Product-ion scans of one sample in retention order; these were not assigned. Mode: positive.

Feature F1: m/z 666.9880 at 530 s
strong (>30%): 283.2619 231.1958 173.1536 117.0919 115.1120
medium (5-30%): 487.3241 445.3112 429.2813 427.3007 371.2416 369.2596 311.2191 233.1751 174.1575

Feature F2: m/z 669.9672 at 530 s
strong (>30%): 669.9669
weak (<5%): 667.4656 666.9622 666.4594 503.3534 487.3206 429.2808 371.2407 369.2616 231.1954 174.1583 173.1536 117.0925 115.1117

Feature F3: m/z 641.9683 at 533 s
strong (>30%): 283.2629
medium (5-30%): 284.2679
weak (<5%): 640.4608 639.4592 377.2111 363.2159 311.2928 285.2704 255.2311

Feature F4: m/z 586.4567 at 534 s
strong (>30%): 412.3654 411.3609
medium (5-30%): 583.4578 413.3696 397.3451 329.2122 317.1744 304.1621 302.1445 301.1412 161.0995
weak (<5%): 584.4608 412.3100 327.1990

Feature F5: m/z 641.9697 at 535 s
strong (>30%): 283.2633
medium (5-30%): 311.2948 284.2663 255.2318
weak (<5%): 639.4587 485.3026 421.2491 411.3611 359.1849 312.3004 285.2704 213.1088 109.1015 95.0852

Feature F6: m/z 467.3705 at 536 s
strong (>30%): 467.3710
medium (5-30%): 393.3346
weak (<5%): 421.3563 351.2939 329.1740 242.2910 242.2042 221.1551 221.1137 213.1673 210.1831 171.0055 119.0897 109.1009

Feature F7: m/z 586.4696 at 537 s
strong (>30%): 586.4666 584.4579 583.4516
medium (5-30%): 495.3622 412.3636 411.3677 319.1949 311.1715 303.1501 301.1727 301.1403 299.1631 277.0937 216.9399

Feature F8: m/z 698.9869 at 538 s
strong (>30%): 698.9869
weak (<5%): 697.4817 429.2805 427.3025 387.2695 371.2382 369.2590 311.2191 231.1952 214.1544 174.1568 173.1535 117.0909 115.1123

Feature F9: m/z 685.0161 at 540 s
strong (>30%): 683.4766 429.2746 402.2326 401.2280 173.1531 115.1112
medium (5-30%): 543.3847 371.2395 369.2611 233.1730 231.1937 175.1324 174.1566 117.0917

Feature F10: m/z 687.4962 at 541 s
strong (>30%): 685.4990 173.1540
medium (5-30%): 687.4960 543.3860 485.3499 429.2753 427.3017 401.2300 371.2390 311.2186 231.1942 117.0911 115.1120 115.0769

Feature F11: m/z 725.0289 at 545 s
strong (>30%): 231.1954 173.1535
medium (5-30%): 503.3590 485.3441 429.2845 387.2716 371.2407 313.2016 311.2180 233.1721 214.1553 174.1582 117.0906 115.1134

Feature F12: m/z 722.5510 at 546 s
strong (>30%): 231.1944 173.1539 115.1126
medium (5-30%): 720.5122 719.5095 429.2821 427.3023 371.2418 369.2582 289.2379 233.1762 175.1315 174.1577 117.0922

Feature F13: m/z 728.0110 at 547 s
strong (>30%): 728.0115
medium (5-30%): 173.1539
weak (<5%): 545.3674 429.2838 427.3011 371.2422 369.2628 311.2190 289.2373 231.1953 214.1547 185.1356 174.1576 115.1132

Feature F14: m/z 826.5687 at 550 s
strong (>30%): 826.5649 312.2961 311.2941 283.2599 255.2323 227.2001
medium (5-30%): 825.0325 824.6497 824.5898 824.3208 571.3604 256.2378 228.2057 133.0868

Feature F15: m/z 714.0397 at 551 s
strong (>30%): 283.2642 231.1949 173.1550 115.1132
medium (5-30%): 645.4481 431.2789 429.2799 371.2394 311.2949 298.2863 297.2786 269.2491 175.1341 117.0911

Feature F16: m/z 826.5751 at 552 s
strong (>30%): 311.2932 255.2326 227.2013
medium (5-30%): 826.5704 824.6486 823.5810 312.2965 283.2640 271.2310 256.2350 241.2179 228.2046 199.1738 102.0729

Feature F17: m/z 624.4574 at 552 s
strong (>30%): 624.4651 622.4804 622.0315 621.4544 621.4340 447.2902 389.2524 211.0940
medium (5-30%): 557.4225 540.0086 343.1899 333.1886 177.1136 117.0915

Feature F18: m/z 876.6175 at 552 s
strong (>30%): 311.2948 283.2642
medium (5-30%): 876.6190 312.2973 284.2669 133.0838
weak (<5%): 874.6382 873.5943 554.3763 496.8326 438.2894 333.1916 285.2679 117.0928

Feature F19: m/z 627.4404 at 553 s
strong (>30%): 627.4493 625.4432 621.4154 563.3835 505.3285 447.2964 380.2470 373.2356 345.2057 317.1719 233.1787 195.1035 177.1161 117.0923

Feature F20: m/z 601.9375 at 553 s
strong (>30%): 599.4470 421.2410 411.3622 347.2210 345.2057 343.2208 319.1860 317.1733 315.1583 291.1592 177.1123 133.0851 121.1017 89.0615

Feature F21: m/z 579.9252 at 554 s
strong (>30%): 578.3724 577.4426 569.3145 551.3041 525.2772 419.2247 221.1362 188.1082 177.1134 161.0985 135.1168 134.0901 133.0857 115.0742

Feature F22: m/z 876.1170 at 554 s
strong (>30%): 311.2940 283.2626
medium (5-30%): 876.1135 873.6427 312.2985 284.2656 133.0857 89.0599
weak (<5%): 873.5958 679.4567 438.2882 421.2379 377.2142 309.2791

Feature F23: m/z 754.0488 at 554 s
strong (>30%): 429.2811 371.2443 231.1958 173.1532 115.1132
medium (5-30%): 751.6060 485.3427 387.2690 372.2409 233.1744 227.2001 214.1525 174.1569 117.0923

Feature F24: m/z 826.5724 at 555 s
strong (>30%): 826.5762 311.2945
medium (5-30%): 825.0053 824.6702 824.5901 823.9990 823.5469 756.4918 543.3383 513.3145 312.2979 309.2755 283.2611 133.0848

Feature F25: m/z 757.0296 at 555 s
strong (>30%): 757.0295
medium (5-30%): 173.1531
weak (<5%): 755.5269 737.5002 429.2834 371.2381 369.2600 311.2192 255.1568 231.1949 214.1539 185.1341 117.0923 115.1119

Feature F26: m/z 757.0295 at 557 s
strong (>30%): 757.0301
medium (5-30%): 173.1538
weak (<5%): 543.3870 487.3237 429.2817 371.2404 369.2603 311.2172 231.1948 214.1555 185.1339 174.1563 117.0926 115.1123

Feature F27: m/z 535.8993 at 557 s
strong (>30%): 533.4185 263.1616
medium (5-30%): 533.2739 532.4327 421.2319 285.1744 282.2824 281.1726 264.1627 255.2589 249.1461 180.1077 177.1122 89.0624

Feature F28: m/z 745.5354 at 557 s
strong (>30%): 743.5574 742.5491 231.1939 173.1535 117.0913 115.1135
medium (5-30%): 487.3262 429.2853 401.2322 369.2597 313.2011 311.2918 309.2780 175.1329

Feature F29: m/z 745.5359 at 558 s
strong (>30%): 745.5280 743.5411 231.1932 173.1541 115.1136
medium (5-30%): 487.3242 429.2831 427.2979 371.2389 369.2620 309.2785 233.1722 174.1575 117.0901

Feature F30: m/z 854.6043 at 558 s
strong (>30%): 311.2937 283.2625
medium (5-30%): 854.6018 377.2171 312.2975 284.2666 133.0869
weak (<5%): 421.2371 355.3217 313.2995 285.2675 188.1004 177.1132 89.0607

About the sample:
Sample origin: Homo sapiens
MS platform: maXis
Clinical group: transplant recipients, chronic illness
Extract: methanol 100%
Treatment: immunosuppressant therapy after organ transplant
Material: hand skin swab
Method: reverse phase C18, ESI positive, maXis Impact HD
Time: clinic visit
Side: Left
Data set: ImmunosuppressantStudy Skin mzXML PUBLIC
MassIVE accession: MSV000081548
